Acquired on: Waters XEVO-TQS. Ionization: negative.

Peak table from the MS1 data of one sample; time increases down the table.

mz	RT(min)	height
117.217	8.10	1.8e6
164.978	8.10	1.7e6
174.645	8.10	1.4e6
107.037	8.10	1.3e6
164.722	8.10	1.1e6
210.945	8.10	5.6e5
157.103	8.10	5.3e5
118.881	8.10	5.0e5
166.706	8.14	1.7e6
116.704	8.14	1.5e6
221.188	8.14	1.3e6
173.300	8.14	1.2e6
221.316	8.14	8.5e5
62.219	8.14	7.4e5
208.640	8.14	7.2e5
175.029	8.19	6.1e5
221.252	8.19	4.5e5
175.285	8.23	9.2e5
196.668	8.23	8.8e5
174.581	8.23	7.7e5
220.804	8.23	7.5e5
82.964	8.23	7.4e5
216.578	8.27	2.0e6
83.092	8.27	1.4e6
141.161	8.27	1.3e6
135.079	8.27	1.3e6
197.052	8.27	1.3e6
174.005	8.27	1.1e6
167.090	8.27	1.1e6
190.714	8.27	1.0e6
66.189	8.27	9.3e5
67.854	8.27	4.9e5
167.026	8.32	1.8e6
117.345	8.32	1.6e6
140.713	8.32	1.1e6
208.768	8.32	5.5e5
167.859	8.41	9.5e5
203.006	8.41	8.8e5
386.928	8.41	7.0e5
153.006	8.41	6.7e5
191.354	8.41	6.4e5
154.606	8.45	1.2e6
217.411	8.45	1.1e6
232.647	8.45	9.1e5
175.157	8.45	8.6e5
273.939	8.45	7.6e5
169.011	8.45	6.1e5
119.137	8.45	4.9e5
140.777	8.49	2.0e6
154.542	8.49	9.4e5
190.970	8.49	7.2e5
166.450	8.49	6.9e5
174.069	8.49	6.7e5
304.860	8.49	6.6e5
304.924	8.49	6.3e5
59.979	8.49	6.0e5
66.253	8.49	5.4e5
94.616	8.54	2.6e6
173.044	8.54	2.0e6
190.842	8.54	1.1e6
216.707	8.58	2.5e6
174.517	8.58	1.6e6
233.096	8.58	1.2e6
166.706	8.58	1.1e6
167.282	8.58	1.1e6
293.017	8.58	7.5e5
140.521	8.58	6.7e5
199.037	8.58	5.4e5
195.324	8.58	5.2e5
116.704	8.63	3.2e6
155.246	8.63	1.2e6
274.516	8.63	5.5e5
197.116	8.63	5.5e5
110.814	8.63	5.3e5
94.552	8.67	2.7e6
116.769	8.67	1.9e6
201.150	8.67	8.6e5
106.205	8.67	6.8e5
118.945	8.67	6.5e5
132.902	8.67	5.4e5
174.837	8.71	1.1e6
386.544	8.71	8.1e5
195.196	8.71	6.6e5
59.402	8.76	5.3e5
258.959	8.76	4.8e5
200.958	8.76	3.1e5
94.680	8.80	2.6e6
167.218	8.80	1.2e6
196.604	8.80	7.4e5
183.032	8.80	4.7e5
169.203	8.80	3.5e5
172.852	8.85	3.4e6
116.640	8.85	2.7e6
172.788	8.85	2.7e6
166.578	8.85	1.1e6
140.585	8.85	1.0e6
119.073	8.85	8.8e5
195.580	8.85	7.5e5
175.221	8.85	7.0e5
220.804	8.85	3.8e5
